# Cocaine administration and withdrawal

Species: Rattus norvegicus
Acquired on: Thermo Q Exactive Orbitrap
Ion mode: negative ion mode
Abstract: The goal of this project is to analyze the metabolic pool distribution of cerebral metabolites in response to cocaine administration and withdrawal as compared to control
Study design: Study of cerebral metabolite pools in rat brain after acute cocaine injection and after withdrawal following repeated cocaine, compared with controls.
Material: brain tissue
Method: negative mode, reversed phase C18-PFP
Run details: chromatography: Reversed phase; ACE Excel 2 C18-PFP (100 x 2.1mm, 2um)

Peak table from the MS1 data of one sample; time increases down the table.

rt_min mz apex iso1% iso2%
4.78 340.3 6.5e3 - -
4.78 193.1 5.9e3 - -
4.79 281.3 1.1e4 - -
4.79 362.9 1.5e4 - -
4.79 355.1 1.1e4 - -
4.79 319.0 7.8e3 - -
4.79 334.3 7.0e3 - -
4.79 418.3 5.7e3 - -
4.80 359.3 2.7e4 26 -
4.80 348.0 1.9e4 24 -
4.80 227.2 1.7e4 - -
4.80 502.3 8.8e3 - -
4.81 374.3 3.1e4 24 -
4.81 350.0 9.4e3 - -
4.82 505.8 3.1e4 23 -
4.82 315.2 1.4e4 - -
4.82 527.5 1.2e4 30 -
4.82 209.1 1.2e4 - -
4.82 679.4 8.7e3 32 -
4.82 550.3 6.3e3 - -
4.82 633.5 6.1e3 55 -
4.82 611.4 6.0e3 - -
4.83 317.3 1.4e4 - -
4.83 406.3 9.2e3 - -
4.83 981.2 7.7e3 - -
4.83 318.3 5.9e3 - -
4.83 405.4 1.2e4 - -
4.83 327.3 1.1e4 - -
4.83 356.6 7.0e3 - -
4.83 964.8 6.0e3 - -
4.84 345.5 3.4e4 - -
4.84 344.5 2.7e4 - -
4.84 859.3 1.8e4 - -
4.84 343.5 1.5e4 - -
4.84 342.6 1.1e4 - -
4.84 341.3 9.1e3 - -
4.85 857.6 1.2e4 - -
4.85 452.3 6.5e3 - -
4.86 861.3 1.8e4 - -
4.86 355.2 1.0e4 - -
4.86 877.1 8.3e3 - -
4.86 525.8 5.6e3 - -
4.86 335.3 3.6e4 31 -
4.86 563.2 3.1e4 32 -
4.86 693.6 2.0e4 33 -
4.86 337.3 2.0e4 33 -
4.86 270.2 1.9e4 - -
4.86 419.2 1.6e4 - -
4.86 585.2 1.4e4 35 27
4.86 346.5 1.1e4 - -
4.86 271.0 1.1e4 - -
4.86 441.3 9.2e3 48 -
4.86 899.3 7.9e3 50 -
4.86 876.3 5.6e3 - -
4.87 325.3 1.2e4 - -
4.87 239.1 9.8e3 - -
4.88 309.2 9.6e3 - -
4.88 431.4 8.7e3 - -
4.88 356.4 8.4e3 - -
4.89 481.1 2.3e4 28 -
4.89 348.3 1.8e4 - -
4.89 503.0 1.3e4 48 -
4.89 455.5 1.3e4 - -
4.89 357.3 1.1e4 - -
4.89 395.3 9.3e3 - -
4.89 386.3 8.7e3 - -
4.89 986.7 3.2e4 - -
4.89 229.1 2.1e4 14 -
4.89 394.3 1.2e4 - -
4.89 491.4 1.1e4 - -
4.89 661.3 7.7e3 - -
4.89 469.1 7.4e3 - -
4.89 557.4 7.3e3 - -
4.89 706.2 5.9e3 - -
4.89 470.2 5.6e3 - -
4.90 381.2 4.0e4 23 23
4.90 380.2 2.4e4 - -
4.90 945.0 1.6e4 - -
4.90 520.4 1.5e4 46 24
4.90 195.1 1.4e4 - -
4.90 929.3 1.3e4 - -
4.90 312.4 1.2e4 - -
4.90 187.3 9.4e3 - -
4.90 302.4 9.3e3 - -
4.90 236.2 9.1e3 - -
4.90 522.7 8.2e3 - -
4.90 496.3 7.8e3 - -
4.90 260.1 7.6e3 - -
4.90 671.1 7.3e3 - -
4.90 515.3 7.0e3 - -
4.90 462.3 6.7e3 - -
4.90 487.4 6.4e3 - -
4.90 396.2 5.9e3 - -
4.91 257.2 1.2e4 - -
4.91 921.2 8.6e3 - -
4.91 869.6 6.9e3 - -
4.91 433.3 1.2e4 - -
4.91 281.2 1.1e4 - -
4.91 335.3 1.0e4 - -
4.91 978.1 9.2e3 41 -
4.91 101.0 9.1e3 - -
4.91 959.2 7.2e3 44 -
4.91 952.4 6.5e3 - -
4.91 365.2 5.9e3 - -
4.91 507.3 5.6e3 - -
4.92 311.2 2.1e4 - -
4.92 183.1 1.2e4 - -
4.92 390.3 9.0e3 - -
4.92 563.3 6.3e3 - -
4.93 377.3 2.3e4 32 -
4.93 535.5 1.5e4 - -
4.93 483.3 9.6e3 - -
4.93 848.3 9.2e3 32 -
4.93 964.4 9.0e3 - -
4.93 391.1 6.8e3 - -
4.93 346.9 6.5e3 - -
4.93 565.4 6.0e3 - -
4.94 966.5 7.2e3 - -
4.94 403.2 7.1e3 - -
4.94 250.3 1.9e4 - -
4.94 788.8 1.2e4 - -
4.94 342.2 9.7e3 - -
4.94 315.3 7.7e3 - -
4.94 488.8 7.6e3 - -
4.94 989.0 6.3e3 - -
4.94 372.3 5.8e3 - -
4.95 267.2 3.2e4 19 -
4.95 253.2 2.0e4 27 -
4.95 265.2 1.1e4 - -
4.95 371.1 9.7e3 - -
4.95 309.2 9.0e3 - -
4.96 319.3 2.7e4 25 11
4.97 339.3 2.2e4 28 -
4.97 211.1 1.5e4 - -
4.97 285.3 1.1e4 28 -
4.97 207.1 9.6e3 - -
4.97 327.3 9.1e3 - -
4.97 457.4 7.1e3 - -
4.97 358.3 7.0e3 - -
4.97 454.2 6.8e3 - -
4.97 488.2 5.9e3 - -
4.97 449.2 2.6e4 45 20
4.97 399.2 1.7e4 - -
4.97 433.4 9.4e3 - -
4.97 350.4 8.5e3 - -
4.98 519.2 2.4e4 32 -
4.98 400.3 2.2e4 - -
4.98 313.3 1.4e4 - -
4.98 475.4 1.4e4 - -
4.98 277.3 9.6e3 31 -
4.98 602.0 9.5e3 - -
4.98 583.4 9.2e3 37 -
4.98 374.3 7.5e3 - -
4.98 476.4 7.1e3 - -
4.98 386.3 6.8e3 - -
4.98 351.3 6.6e3 - -
4.98 898.1 6.1e3 - -
4.98 920.8 6.0e3 - -
4.98 559.3 5.8e3 - -
4.98 389.3 5.7e3 - -
4.99 422.3 3.9e4 - -
4.99 497.2 3.6e4 36 27
4.99 325.3 2.6e4 18 -
4.99 195.2 2.5e4 17 -
4.99 248.2 2.3e4 - -
4.99 498.2 1.5e4 - -
4.99 536.3 1.5e4 - -
4.99 369.2 1.1e4 - -
4.99 521.3 9.5e3 - -
4.99 432.4 7.4e3 - -
4.99 594.5 7.0e3 - -
5.00 464.4 2.9e4 36 -
5.00 803.3 2.6e4 41 29
5.00 510.7 2.5e4 - -
5.00 343.4 2.2e4 38 -
5.00 899.0 1.4e4 - -
5.00 846.1 1.2e4 - -
5.00 845.1 1.2e4 - -
5.00 877.1 1.2e4 89 -
5.00 876.2 8.7e3 - -
5.00 802.0 7.9e3 - -
5.00 766.8 7.3e3 - -
5.00 995.2 6.9e3 - -
5.00 901.2 6.7e3 - -
5.00 868.6 6.7e3 - -
5.00 443.3 6.1e3 - -
5.00 762.1 3.3e4 - -
5.00 757.2 1.4e4 - -
5.00 844.0 1.3e4 - -
5.00 923.1 9.1e3 - -
5.00 502.3 6.5e3 - -
5.00 984.3 6.0e3 - -
5.00 858.8 5.6e3 - -
5.01 292.0 2.9e4 - -
5.01 874.7 1.2e4 - -
5.01 437.2 1.0e4 - -
5.01 700.2 1.0e4 - -
5.01 786.3 9.8e3 - -
5.01 987.6 8.7e3 - -
5.01 384.3 8.1e3 - -
5.01 467.3 7.4e3 - -
5.01 367.6 6.6e3 - -
5.01 806.5 6.4e3 - -
5.02 257.3 2.9e4 27 -
5.02 429.3 1.8e4 - -
5.02 921.1 1.6e4 - -
5.02 217.2 1.6e4 - -
5.02 453.1 1.6e4 - -
5.02 444.4 1.4e4 - -
5.02 831.4 1.4e4 66 -
5.02 298.6 1.3e4 - -
5.02 903.2 1.3e4 - -
5.02 787.3 1.1e4 - -
5.02 859.6 1.0e4 - -
5.02 753.4 1.0e4 - -
5.02 113.0 9.7e3 - -
5.02 811.4 9.5e3 - -
5.02 872.9 7.5e3 - -
5.02 571.2 7.5e3 - -
5.02 975.2 7.0e3 - -
5.02 575.2 6.9e3 - -
5.02 896.9 6.4e3 - -
5.02 466.4 6.0e3 - -
5.02 267.2 3.3e4 - -
5.02 447.2 3.2e4 - -
5.02 211.1 2.0e4 - -
5.02 539.0 1.5e4 - -
5.02 513.0 1.4e4 - -
5.02 596.6 1.3e4 - -
5.02 629.3 1.2e4 - -
5.02 619.2 9.7e3 - -
5.02 944.3 9.2e3 - -
5.02 473.2 7.4e3 - -
5.02 284.4 7.0e3 - -
5.02 532.2 7.0e3 - -
5.02 215.2 6.9e3 - -
5.02 879.8 6.0e3 - -
5.02 891.9 5.9e3 - -
5.02 907.8 5.8e3 - -
5.03 316.2 3.9e4 - -
5.03 341.3 2.6e4 - -
5.03 449.2 2.5e4 - -
5.03 285.2 1.6e4 - -
5.03 908.6 1.2e4 - -
5.03 490.4 9.5e3 - -
5.03 372.9 6.2e3 - -
5.03 300.2 6.1e3 - -
5.03 884.9 5.6e3 - -
5.04 235.2 3.4e4 16 -
5.04 195.0 1.7e4 - -
5.04 311.3 1.2e4 - -
5.04 511.4 6.9e3 - -
5.04 451.3 6.6e3 - -
5.04 579.4 6.2e3 - -
5.04 531.2 5.8e3 - -
5.04 905.4 5.7e3 - -
5.04 924.5 5.7e3 - -
5.04 607.4 2.1e4 - -
5.04 392.7 1.5e4 - -
5.04 446.4 1.2e4 - -
5.04 265.2 1.2e4 - -
5.04 509.4 1.1e4 - -
5.04 962.3 9.8e3 42 -
5.04 821.2 8.4e3 - -
5.04 428.4 7.9e3 - -
5.04 538.4 7.4e3 - -
5.04 987.2 7.0e3 - -
5.04 540.2 6.3e3 - -
5.04 645.5 6.2e3 - -
5.05 353.2 1.6e4 - -
5.05 335.2 1.5e4 27 -
5.05 93.0 9.2e3 - -
5.05 631.3 6.3e3 - -
5.06 436.8 1.2e4 - -
5.06 414.7 1.0e4 - -
5.06 914.4 8.5e3 - -
5.06 424.4 7.9e3 - -
5.06 929.8 7.8e3 - -
5.06 441.2 7.6e3 - -
5.06 678.4 7.0e3 - -
5.06 373.3 6.3e3 - -
5.06 959.5 5.6e3 - -
5.07 194.1 4.1e4 - -
5.07 206.3 1.1e4 - -
5.07 149.2 8.5e3 - -
5.07 676.4 7.9e3 - -
5.07 477.3 6.6e3 - -
5.07 993.3 6.1e3 - -
5.07 803.0 5.8e3 - -
5.07 456.4 5.6e3 - -
5.07 185.1 2.8e4 - -
5.07 657.3 2.6e4 35 -
5.07 233.1 1.3e4 - -
5.07 342.3 1.1e4 - -
5.07 413.3 1.1e4 - -
5.07 885.4 9.3e3 - -
5.07 547.2 9.0e3 - -
5.07 205.1 8.6e3 - -
5.07 526.5 8.0e3 - -
5.07 863.7 6.8e3 - -
5.07 586.5 6.2e3 - -
5.07 698.4 6.0e3 - -
5.07 639.4 5.9e3 - -
5.07 364.4 5.5e3 - -
5.08 462.9 3.6e4 - -
5.08 385.3 1.9e4 - -
5.08 891.3 1.3e4 - -
5.08 757.2 8.9e3 - -
5.08 787.7 8.9e3 - -
5.08 798.7 8.4e3 - -
5.08 488.4 7.1e3 - -
5.08 864.7 7.0e3 - -
5.08 621.2 6.9e3 - -
5.08 853.2 6.1e3 - -
5.08 643.4 6.1e3 - -
5.08 634.3 5.7e3 - -
5.09 209.2 2.2e4 16 -
5.09 479.2 1.7e4 34 -
5.09 525.4 1.2e4 - -
5.09 518.2 1.1e4 - -
5.09 517.3 1.1e4 - -
5.09 633.3 8.2e3 - -
5.09 555.1 8.0e3 - -
5.09 466.3 7.3e3 - -
5.09 955.2 6.1e3 82 -
5.09 692.2 6.0e3 - -
5.09 910.3 6.0e3 - -
5.10 412.3 1.1e4 - -
5.10 505.4 9.5e3 - -
5.10 976.8 8.8e3 61 -
5.10 938.3 8.4e3 - -
5.10 988.2 7.3e3 - -
5.10 921.3 6.6e3 - -
5.10 264.3 6.6e3 - -
5.10 516.3 6.1e3 - -
5.10 696.5 5.9e3 - -
5.10 482.4 5.8e3 - -
5.10 748.6 5.6e3 - -
5.10 265.2 2.2e4 - -
5.10 499.3 1.2e4 - -
5.10 145.0 7.9e3 - -
5.10 161.1 7.7e3 - -
5.10 892.4 7.0e3 - -
5.10 809.9 6.7e3 - -
5.10 886.2 6.6e3 - -
5.10 387.2 6.4e3 - -
5.10 609.4 6.2e3 - -
5.10 965.7 5.9e3 - -
5.11 430.2 1.5e4 - -
5.11 463.3 1.4e4 - -
5.11 349.3 1.0e4 - -
5.11 907.2 9.2e3 35 -
5.11 294.3 8.8e3 - -
5.11 856.4 6.8e3 - -
5.11 426.4 6.2e3 - -
5.11 370.6 5.7e3 - -
5.12 301.1 2.7e4 27 -
5.12 902.7 1.6e4 - -
5.12 337.3 1.4e4 36 -
5.12 680.3 1.2e4 - -
5.12 741.8 1.0e4 - -
5.12 396.2 9.2e3 - -
5.12 464.3 8.6e3 - -
5.12 787.0 6.2e3 - -
5.12 833.0 6.1e3 - -
5.12 703.2 1.3e4 - -
5.12 475.3 1.1e4 - -
5.12 764.1 1.1e4 - -
5.12 976.3 9.4e3 - -
5.12 336.7 8.3e3 - -
5.12 871.5 7.2e3 - -
5.12 925.0 7.1e3 - -
5.12 776.8 7.0e3 - -
5.12 936.8 6.9e3 - -
5.12 975.2 6.8e3 - -
5.12 530.3 6.2e3 - -
5.12 779.3 6.1e3 - -
5.12 598.3 6.0e3 - -
5.12 587.4 5.5e3 - -
5.13 329.3 3.1e4 - -
5.13 288.1 1.5e4 29 -
5.13 417.3 1.1e4 - -
5.13 725.3 9.2e3 - -
5.13 760.7 8.8e3 67 -
5.13 362.2 8.1e3 - -
5.13 817.0 8.0e3 - -
5.13 515.6 7.8e3 - -
5.13 953.2 7.7e3 - -
5.13 744.6 7.3e3 75 -
5.13 410.3 7.1e3 - -
5.13 786.1 6.3e3 - -
5.13 647.3 6.2e3 - -
5.13 762.5 5.7e3 - -
5.14 290.2 4.0e4 - -
5.14 498.3 2.7e4 - -
5.14 612.3 1.8e4 - -
5.14 479.3 1.8e4 - -
5.14 740.6 1.2e4 - -
5.14 807.4 1.1e4 - -
5.14 354.4 9.7e3 - -
